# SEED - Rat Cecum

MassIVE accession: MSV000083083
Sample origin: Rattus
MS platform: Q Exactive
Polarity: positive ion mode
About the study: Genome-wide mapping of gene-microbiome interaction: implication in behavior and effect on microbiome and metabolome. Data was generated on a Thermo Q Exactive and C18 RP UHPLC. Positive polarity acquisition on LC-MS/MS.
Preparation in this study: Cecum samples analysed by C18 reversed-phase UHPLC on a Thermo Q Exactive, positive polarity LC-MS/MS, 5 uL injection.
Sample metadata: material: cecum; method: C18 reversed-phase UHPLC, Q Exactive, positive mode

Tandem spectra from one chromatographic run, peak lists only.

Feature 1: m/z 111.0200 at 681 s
<pre>
ion 50.064: 43.1
ion 56.966: 44.2
ion 60.063: 47.0
ion 64.067: 49.2
ion 70.065: 100.0
ion 79.955: 46.9
ion 88.004: 77.3
ion 97.010: 58.4
</pre>

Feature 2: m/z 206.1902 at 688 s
<pre>
ion 57.975: 1.3
ion 84.070: 1.4
ion 115.964: 43.8
ion 133.975: 11.5
ion 164.118: 1.8
ion 165.991: 3.3
ion 184.002: 3.1
ion 198.921: 1.4
ion 206.191: 100.0
</pre>

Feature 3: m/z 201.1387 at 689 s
<pre>
ion 137.057: 3.7
ion 201.138: 100.0
</pre>

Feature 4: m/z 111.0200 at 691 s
<pre>
ion 59.987: 35.3
ion 70.065: 100.0
ion 83.061: 85.7
ion 88.004: 44.9
</pre>

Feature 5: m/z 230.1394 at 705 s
<pre>
ion 148.087: 24.1
ion 189.114: 10.3
ion 190.096: 5.0
ion 211.128: 9.4
ion 230.142: 100.0
</pre>

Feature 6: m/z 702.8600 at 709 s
<pre>
ion 90.977: 43.4
ion 158.964: 49.3
ion 226.951: 100.0
ion 362.927: 16.6
</pre>
